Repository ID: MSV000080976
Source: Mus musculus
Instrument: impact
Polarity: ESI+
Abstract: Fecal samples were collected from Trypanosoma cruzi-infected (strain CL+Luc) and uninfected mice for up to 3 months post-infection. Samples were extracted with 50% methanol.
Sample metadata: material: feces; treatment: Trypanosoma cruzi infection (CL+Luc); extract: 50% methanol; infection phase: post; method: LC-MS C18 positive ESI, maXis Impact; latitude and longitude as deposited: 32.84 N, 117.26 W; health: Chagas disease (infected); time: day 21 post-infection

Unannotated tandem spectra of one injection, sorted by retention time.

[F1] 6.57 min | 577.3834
97.070(95)  109.070(109)  141.023(430)  159.033(114)  257.194(269)  271.209(151)  365.323(128)  383.333(999)  384.337(328)  401.344(278)

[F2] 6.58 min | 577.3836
97.070(134)  109.070(156)  141.023(488)  159.033(114)  257.193(290)  271.209(158)  365.323(131)  383.333(999)  384.336(324)  401.343(288)

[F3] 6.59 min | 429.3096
145.106(260)  155.091(307)  157.105(239)  173.101(359)  183.121(375)  211.150(251)  353.249(615)  393.279(324)  411.290(999)  411.329(326)

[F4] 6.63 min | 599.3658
199.025(266)  217.037(419)  405.318(182)  423.326(999)  424.329(303)  441.335(425)  442.335(120)  462.269(101)  596.837(105)  597.338(108)

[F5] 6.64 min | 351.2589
98.980(709)  109.070(266)  116.992(208)  121.034(198)  121.107(168)  179.039(193)  190.990(346)  197.048(186)  347.192(296)  349.239(999)

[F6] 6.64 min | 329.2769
81.076(604)  93.075(399)  95.091(999)  107.090(563)  109.106(722)  119.091(361)  121.106(602)  123.122(342)  135.122(476)  261.223(461)

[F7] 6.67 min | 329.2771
81.076(712)  93.076(451)  95.091(999)  107.090(519)  109.106(712)  121.107(541)  123.122(369)  133.106(427)  135.123(537)  147.122(426)

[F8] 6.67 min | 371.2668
121.105(280)  135.122(432)  149.101(259)  161.101(356)  175.117(475)  175.153(249)  199.151(198)  217.163(285)  235.174(999)  353.249(326)

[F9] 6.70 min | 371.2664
97.069(267)  135.122(307)  149.101(237)  157.105(216)  161.101(314)  175.114(347)  175.151(268)  217.163(219)  235.173(999)  353.247(179)

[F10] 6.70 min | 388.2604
81.076(82)  95.090(125)  97.071(62)  108.017(97)  109.106(196)  123.121(79)  126.027(999)  135.122(70)  149.138(75)  263.238(103)

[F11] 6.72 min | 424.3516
85.034(999)  95.090(150)  105.075(140)  144.106(381)  147.121(136)  149.101(342)  189.167(149)  317.181(134)  335.192(341)  353.202(332)

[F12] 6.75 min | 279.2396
67.060(179)  81.076(999)  93.075(199)  95.091(995)  107.090(167)  109.107(336)  121.105(248)  131.090(188)  135.121(153)  149.137(163)

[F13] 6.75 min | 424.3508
85.035(638)  144.108(112)  149.101(803)  175.114(129)  189.131(334)  203.147(117)  317.182(108)  335.194(402)  353.201(254)  424.345(999)

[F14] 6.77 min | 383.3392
81.076(401)  95.091(426)  109.106(394)  133.106(545)  145.106(999)  147.121(741)  157.105(911)  159.122(894)  161.137(501)  365.324(420)

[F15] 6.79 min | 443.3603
95.090(138)  149.100(999)  150.104(139)  151.080(165)  165.096(143)  175.113(182)  189.131(972)  203.146(211)  425.305(160)  425.344(213)

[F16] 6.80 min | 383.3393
121.106(388)  133.106(611)  145.105(844)  147.122(640)  157.106(999)  159.121(950)  161.137(374)  173.135(369)  199.154(394)  365.322(440)

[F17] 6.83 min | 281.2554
81.076(719)  83.092(436)  93.075(430)  95.091(999)  97.107(377)  109.106(490)  119.091(387)  121.106(380)  133.106(559)  147.122(426)

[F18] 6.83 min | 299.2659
81.076(678)  83.091(532)  95.091(999)  97.106(424)  107.090(546)  109.106(688)  121.106(550)  133.106(539)  135.121(436)  147.121(456)

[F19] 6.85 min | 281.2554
81.076(770)  83.092(430)  91.060(430)  95.091(999)  107.091(453)  109.107(662)  121.106(393)  133.106(508)  135.121(386)  147.120(408)

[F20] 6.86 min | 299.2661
81.076(625)  83.091(429)  93.075(398)  95.091(999)  107.090(352)  109.107(575)  121.106(440)  133.106(361)  135.122(373)  147.121(347)

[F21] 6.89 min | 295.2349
93.076(896)  95.091(713)  105.074(486)  107.092(505)  109.106(593)  119.091(520)  121.106(455)  135.122(694)  151.117(944)  179.147(999)

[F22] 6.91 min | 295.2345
79.059(382)  81.076(547)  91.059(418)  93.075(615)  95.091(571)  105.076(370)  107.091(357)  109.106(481)  151.116(999)  179.149(715)

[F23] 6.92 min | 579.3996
141.023(421)  159.034(91)  187.153(119)  241.199(203)  255.214(150)  259.210(142)  367.339(999)  368.342(330)  385.350(559)  386.353(182)

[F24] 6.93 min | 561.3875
147.121(94)  187.153(144)  241.198(195)  253.219(95)  255.214(197)  259.209(107)  367.339(999)  368.342(231)  385.350(475)  386.352(124)

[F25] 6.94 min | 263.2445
81.076(529)  95.091(999)  105.075(363)  107.090(358)  109.106(651)  119.091(349)  121.106(441)  133.106(476)  147.122(472)  245.232(446)

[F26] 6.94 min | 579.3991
141.023(446)  147.121(108)  187.153(122)  241.199(190)  255.215(168)  259.210(125)  367.339(999)  368.342(309)  385.349(517)  386.353(183)

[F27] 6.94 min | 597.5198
97.107(278)  111.122(267)  179.147(191)  245.230(593)  263.240(999)  264.244(211)  281.251(527)  367.339(233)  385.349(182)  425.342(236)

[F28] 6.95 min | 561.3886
123.122(158)  161.138(123)  187.154(158)  241.201(245)  255.216(136)  259.209(181)  367.339(999)  368.343(373)  385.350(555)  386.352(169)

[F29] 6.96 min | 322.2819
79.060(458)  81.076(453)  91.060(446)  93.075(999)  95.091(781)  107.091(549)  109.106(345)  121.106(540)  135.120(403)  149.137(351)

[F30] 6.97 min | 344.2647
95.092(130)  105.074(119)  109.106(65)  119.090(96)  133.105(72)  135.121(67)  151.081(128)  161.138(103)  303.239(90)  344.262(999)

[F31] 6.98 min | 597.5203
97.107(369)  111.122(232)  165.133(249)  199.025(222)  245.230(641)  263.241(999)  281.251(553)  367.339(416)  385.349(320)  425.341(423)

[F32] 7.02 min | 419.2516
95.091(108)  123.122(125)  154.068(88)  181.089(98)  197.085(999)  198.088(101)  205.090(81)  231.105(142)  235.100(102)  237.117(80)

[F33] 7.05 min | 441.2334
107.090(203)  109.108(171)  123.122(151)  131.090(129)  135.121(148)  149.101(304)  165.096(999)  166.096(277)  189.130(164)  231.140(131)

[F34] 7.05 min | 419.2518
95.091(139)  107.091(121)  109.106(122)  123.122(215)  135.121(143)  169.091(115)  197.085(999)  231.104(137)  235.102(122)  399.328(280)

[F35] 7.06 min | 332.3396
91.060(695)  92.064(47)  240.272(999)  241.276(133)  332.335(957)

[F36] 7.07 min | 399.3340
95.090(543)  133.106(744)  135.122(622)  147.122(742)  149.137(646)  161.138(725)  175.153(560)  201.169(563)  215.183(637)  399.329(999)

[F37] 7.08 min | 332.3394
91.060(732)  92.064(46)  240.273(997)  241.276(150)  332.334(999)

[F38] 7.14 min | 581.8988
99.086(381)  117.096(999)  118.100(338)  131.075(764)  175.138(738)  313.204(354)  333.148(328)  367.338(578)  385.349(456)  555.364(389)

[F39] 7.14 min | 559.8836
99.085(473)  103.043(310)  115.077(318)  117.096(999)  131.073(339)  175.135(558)  233.180(248)  313.198(315)  347.166(567)  463.260(312)

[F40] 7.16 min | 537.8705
99.083(402)  103.046(414)  117.095(999)  157.127(291)  175.137(714)  361.188(312)  419.226(597)  477.272(240)  535.305(342)  536.312(318)

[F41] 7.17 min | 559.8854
79.071(392)  99.085(441)  103.044(999)  117.097(866)  157.126(315)  175.137(345)  405.213(385)  463.257(421)  533.350(415)  557.327(495)

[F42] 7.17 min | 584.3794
87.051(502)  117.095(999)  157.128(472)  161.136(637)  175.139(962)  282.140(558)  507.271(582)  555.371(766)

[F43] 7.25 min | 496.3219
86.103(588)  116.077(999)  147.121(189)  155.015(486)  229.151(271)  493.358(217)  494.297(284)

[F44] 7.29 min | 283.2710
81.076(494)  83.091(801)  93.076(719)  95.091(788)  97.070(512)  97.107(624)  107.091(729)  121.106(808)  135.122(999)  149.137(617)

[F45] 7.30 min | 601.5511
139.117(124)  149.137(122)  153.132(140)  167.148(114)  181.163(112)  247.246(434)  265.257(770)  266.260(165)  283.267(999)  284.271(215)

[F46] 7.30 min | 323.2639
81.075(882)  93.075(400)  95.091(999)  97.107(280)  107.091(409)  109.106(576)  133.106(336)  135.122(330)  306.284(882)  307.270(414)

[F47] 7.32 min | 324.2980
67.061(275)  79.060(219)  81.076(780)  93.075(232)  95.091(999)  109.106(481)  121.106(219)  133.106(272)  306.283(906)  307.270(296)

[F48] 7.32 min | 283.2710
83.092(627)  93.075(652)  95.091(591)  97.070(454)  97.107(615)  107.091(551)  109.107(397)  121.106(745)  135.122(999)  149.137(657)

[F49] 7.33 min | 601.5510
139.116(122)  149.137(131)  153.132(135)  167.148(121)  181.164(110)  247.246(423)  265.256(754)  266.260(151)  283.267(999)  284.270(224)

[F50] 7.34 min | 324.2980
67.061(261)  79.061(194)  81.076(722)  91.060(211)  93.075(236)  95.091(999)  109.106(433)  133.106(229)  306.283(704)  307.269(241)

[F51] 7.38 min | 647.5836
62.067(41)  263.238(48)  306.282(47)  307.266(77)  321.245(27)  324.293(999)  325.297(295)  346.273(607)  347.277(153)  348.284(26)

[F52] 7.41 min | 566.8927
103.043(754)  115.081(598)  117.094(999)  157.110(455)  233.176(543)  242.287(563)  361.184(641)  419.234(475)  535.310(573)  563.380(495)

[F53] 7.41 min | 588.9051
59.057(452)  99.086(385)  115.080(400)  117.094(999)  131.073(619)  175.134(495)  405.211(442)  521.289(409)  579.330(685)

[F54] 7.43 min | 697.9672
117.096(303)  175.137(193)  322.094(137)  438.179(210)  612.415(999)  612.917(702)  613.417(188)  694.920(604)  695.424(307)  695.921(180)

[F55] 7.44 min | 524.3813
87.050(60)  104.111(141)  109.106(52)  117.095(68)  125.005(71)  184.078(999)  185.081(89)  341.305(134)  496.324(64)  506.360(85)

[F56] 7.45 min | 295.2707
83.055(440)  93.075(683)  225.190(999)

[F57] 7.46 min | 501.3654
131.076(52)  413.311(73)  414.307(50)  498.328(52)  498.374(92)  499.375(999)

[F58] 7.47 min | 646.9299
103.080(127)  117.096(160)  131.076(629)  321.241(618)  322.244(178)  346.275(999)  347.276(273)  469.363(197)  613.388(160)  613.892(206)

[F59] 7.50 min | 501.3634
131.074(34)  498.366(76)  499.343(124)  499.378(227)  501.358(999)

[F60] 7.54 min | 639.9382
87.050(203)  103.044(327)  115.081(207)  117.097(999)  131.077(394)  165.097(294)  175.137(634)  233.179(332)  389.250(216)  565.318(178)

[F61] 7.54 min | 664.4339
117.097(999)  157.125(235)  175.137(671)  186.126(258)  233.175(297)  313.203(275)  377.176(272)  435.227(240)  609.348(243)  661.455(211)

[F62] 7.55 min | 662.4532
99.087(324)  103.046(367)  117.096(999)  131.073(259)  157.110(411)  175.138(756)  186.128(265)  233.176(399)  377.186(231)  435.223(219)

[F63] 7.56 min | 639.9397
103.043(240)  108.092(234)  115.081(219)  117.096(999)  131.074(260)  157.127(332)  175.137(779)  233.178(362)  507.282(252)  613.418(235)

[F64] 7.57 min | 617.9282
87.050(293)  103.045(223)  117.095(999)  133.090(189)  157.127(464)  175.137(901)  233.177(330)  429.287(247)  539.996(200)  591.405(187)

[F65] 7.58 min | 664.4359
117.095(999)  157.107(354)  175.137(549)  177.120(368)  186.128(280)  233.176(562)  377.175(290)  609.338(386)  635.410(317)  662.395(474)

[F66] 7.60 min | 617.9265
99.086(290)  103.044(410)  115.083(275)  117.096(999)  175.136(668)  191.093(403)  233.179(416)  405.212(336)  463.257(356)  540.008(460)

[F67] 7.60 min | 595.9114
87.050(378)  99.086(346)  103.044(367)  108.091(317)  117.096(999)  175.138(880)  233.177(645)  419.233(360)  477.269(362)  593.349(301)

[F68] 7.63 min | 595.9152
87.049(277)  117.095(999)  175.137(946)  233.179(462)  361.187(287)  462.263(290)  477.269(343)  535.301(336)  569.372(287)  593.353(429)

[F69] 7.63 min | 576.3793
103.044(821)  117.095(999)  175.138(600)  255.163(553)  313.196(595)  375.202(722)  433.244(713)  491.280(928)  547.368(609)  547.874(600)

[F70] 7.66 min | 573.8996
87.051(530)  99.087(524)  103.045(641)  115.080(524)  117.096(999)  131.075(592)  233.179(592)  375.215(555)  547.370(814)  549.321(740)

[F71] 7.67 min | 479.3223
165.093(58)  187.042(27)  327.197(53)  341.310(27)  395.256(155)  396.258(30)  479.317(999)

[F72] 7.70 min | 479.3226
133.092(164)  165.096(363)  215.183(143)  283.178(143)  327.197(358)  328.196(209)  395.260(999)  396.258(254)

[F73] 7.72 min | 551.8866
89.067(400)  117.096(994)  157.127(390)  175.139(823)  331.170(590)  389.219(999)  447.262(766)  505.298(538)  525.362(576)  525.856(599)

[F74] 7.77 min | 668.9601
103.045(126)  108.093(100)  115.079(87)  117.095(381)  157.125(94)  175.139(341)  233.179(172)  348.289(999)  623.358(91)  665.433(105)

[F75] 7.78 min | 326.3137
83.092(239)  93.075(233)  95.091(335)  97.107(206)  107.091(248)  109.107(211)  121.106(401)  135.122(247)  308.298(999)  309.283(540)

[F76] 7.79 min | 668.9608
103.043(69)  117.096(250)  157.125(74)  175.136(158)  233.177(108)  333.151(66)  348.291(999)  391.196(73)  449.236(66)  623.364(49)

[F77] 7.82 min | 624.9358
99.086(71)  117.094(138)  175.138(85)  361.183(61)  535.308(63)  540.006(125)  593.357(61)  621.933(62)  622.030(999)  623.031(143)

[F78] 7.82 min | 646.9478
103.044(579)  117.095(999)  157.127(463)  175.138(742)  191.096(293)  233.179(339)  313.201(419)  347.168(346)  579.329(346)  643.432(410)

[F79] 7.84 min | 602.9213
99.086(402)  103.044(317)  115.081(292)  117.095(999)  175.139(715)  233.180(506)  375.199(305)  433.249(390)  491.285(317)  576.393(278)

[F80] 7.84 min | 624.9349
117.097(63)  157.127(48)  175.136(73)  361.187(39)  540.011(104)  558.023(49)  593.350(42)  621.418(71)  622.030(999)  623.038(156)

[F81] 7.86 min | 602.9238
117.096(999)  175.135(329)  233.180(237)  313.201(287)  375.204(367)  433.244(304)  491.285(369)  549.327(321)  599.395(252)  601.413(239)

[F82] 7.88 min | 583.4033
115.079(473)  117.059(487)  117.096(999)  389.219(526)  554.369(555)  554.869(392)

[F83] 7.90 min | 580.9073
117.062(473)  117.097(814)  157.102(348)  157.125(519)  175.138(999)  331.212(654)  389.216(359)  447.262(608)  554.370(842)  554.877(363)

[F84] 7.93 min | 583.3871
117.058(856)  117.096(999)  175.138(655)  331.176(512)  331.208(583)  447.263(709)  447.305(508)  506.310(495)  554.372(877)  554.879(432)

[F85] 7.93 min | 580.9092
59.058(231)  108.091(317)  117.060(667)  117.096(936)  175.136(999)  389.206(284)  505.301(484)  554.376(558)  554.880(210)  564.347(215)

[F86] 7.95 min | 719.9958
99.086(377)  103.044(306)  108.092(299)  117.096(999)  133.089(338)  157.111(313)  175.138(827)  233.180(501)  551.303(328)  609.346(377)

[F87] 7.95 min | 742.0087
86.102(305)  103.044(279)  117.095(999)  157.110(241)  175.137(524)  233.178(297)  263.145(276)  389.249(264)  459.363(330)  738.503(295)

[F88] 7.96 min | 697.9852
103.044(283)  108.092(222)  117.096(999)  131.079(199)  137.113(212)  157.129(459)  175.138(837)  233.176(285)  235.120(166)  291.223(185)

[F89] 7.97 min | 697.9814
87.050(331)  99.085(324)  103.043(388)  108.091(356)  115.080(367)  117.095(986)  157.126(301)  175.137(999)  233.179(429)  565.320(267)

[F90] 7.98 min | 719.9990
108.091(293)  115.080(308)  117.097(999)  157.108(265)  157.129(308)  175.137(780)  186.130(273)  233.178(401)  319.140(297)  716.476(299)

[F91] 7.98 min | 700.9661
103.044(730)  108.092(469)  117.096(999)  157.109(637)  175.140(768)  186.127(461)  447.297(507)  507.282(554)  623.363(523)  681.403(545)

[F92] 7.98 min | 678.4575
99.086(286)  103.043(287)  108.091(256)  115.081(338)  117.095(999)  157.126(246)  175.138(686)  233.181(258)  521.297(231)  579.342(347)

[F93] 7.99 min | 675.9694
99.088(309)  108.091(455)  115.082(198)  117.096(999)  157.112(201)  157.129(293)  175.139(546)  233.181(387)  405.211(227)  672.953(210)

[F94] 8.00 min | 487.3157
123.122(85)  154.067(83)  195.105(75)  197.086(999)  198.089(103)  221.085(79)  231.109(90)  235.103(92)  237.115(112)  263.135(86)

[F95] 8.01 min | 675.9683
99.086(417)  103.044(316)  108.089(301)  117.097(667)  175.138(999)  233.181(503)  405.210(334)  459.286(417)  579.337(415)  672.456(553)

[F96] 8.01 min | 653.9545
87.048(497)  103.043(639)  108.092(585)  117.097(999)  175.137(534)  233.176(470)  313.202(422)  389.257(481)  593.350(406)  650.422(465)

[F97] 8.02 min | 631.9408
89.066(448)  108.091(409)  117.097(999)  133.090(745)  157.127(433)  175.137(829)  177.117(496)  233.180(485)  415.265(351)  433.243(711)

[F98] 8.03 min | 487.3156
95.091(102)  109.105(62)  121.106(73)  123.127(82)  154.066(63)  197.086(999)  198.087(131)  237.119(63)  249.114(80)  263.135(65)

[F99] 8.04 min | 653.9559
87.049(310)  115.081(227)  117.096(999)  157.127(497)  175.137(631)  233.181(245)  419.230(247)  477.274(231)  535.319(285)  651.390(291)

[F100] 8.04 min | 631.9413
117.095(999)  133.092(579)  175.141(641)  177.118(336)  233.180(364)  331.219(315)  415.258(364)  433.248(319)  491.295(663)  607.369(475)

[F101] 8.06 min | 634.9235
103.047(483)  117.096(999)  175.139(649)  313.200(427)  389.255(565)  433.246(454)  491.285(528)  549.318(459)  605.914(459)  607.366(536)

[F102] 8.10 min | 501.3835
499.328(55)  499.376(115)  501.378(999)

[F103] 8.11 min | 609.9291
99.086(374)  117.061(365)  117.096(999)  175.137(339)  233.179(557)  389.216(687)  389.249(480)  447.267(758)  505.302(554)  563.341(413)

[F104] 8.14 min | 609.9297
99.085(342)  115.080(329)  117.096(670)  175.138(529)  313.200(238)  325.215(752)  326.216(999)  447.262(232)  563.340(267)  583.398(338)

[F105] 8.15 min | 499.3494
481.330(27)  496.343(48)  497.277(49)  497.325(54)  497.365(137)  499.343(999)

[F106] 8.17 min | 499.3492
481.328(242)  497.289(436)  497.360(999)

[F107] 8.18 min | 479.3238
81.076(534)  119.091(641)  135.123(418)  136.126(399)  165.095(790)  197.085(999)  395.294(534)  477.302(962)

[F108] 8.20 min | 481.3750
451.354(223)  452.357(165)  479.318(999)

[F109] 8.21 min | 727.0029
87.050(346)  99.087(271)  103.047(212)  115.078(294)  117.096(999)  157.127(220)  175.138(830)  389.251(274)  447.294(243)  723.483(471)

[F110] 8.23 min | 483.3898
451.357(57)  453.374(147)  480.311(97)  481.262(134)  481.366(999)

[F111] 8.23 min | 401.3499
97.070(797)  109.070(999)  109.107(130)  123.085(202)  145.105(140)  149.137(125)  177.132(125)  299.240(244)  383.332(413)  401.345(503)

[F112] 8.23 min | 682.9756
108.091(218)  115.079(241)  117.096(999)  175.138(613)  186.128(306)  205.112(267)  233.178(242)  389.251(246)  419.230(304)  447.293(273)

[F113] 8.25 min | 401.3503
95.090(101)  97.070(652)  109.070(999)  121.106(107)  123.086(182)  147.122(118)  149.137(101)  299.241(152)  383.334(253)  401.345(376)

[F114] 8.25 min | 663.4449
99.086(328)  103.045(461)  117.096(999)  175.138(847)  186.131(395)  233.180(307)  375.199(426)  433.242(362)  447.292(367)  491.284(460)

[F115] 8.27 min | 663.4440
87.051(281)  115.079(280)  117.096(999)  161.086(302)  175.137(748)  186.130(319)  233.176(262)  375.203(498)  389.250(382)  491.283(530)

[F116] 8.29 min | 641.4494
99.088(304)  101.100(263)  117.096(999)  175.138(657)  233.179(422)  313.203(259)  447.293(263)  581.392(273)  581.715(351)  621.375(358)

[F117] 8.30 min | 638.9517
87.050(354)  117.060(472)  117.094(999)  133.088(388)  175.138(740)  233.180(486)  447.265(293)  447.293(368)  581.722(420)  636.413(284)

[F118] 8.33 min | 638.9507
115.080(321)  117.058(621)  117.096(999)  157.129(365)  175.137(658)  331.175(324)  447.261(760)  563.342(345)  612.425(642)  621.382(419)
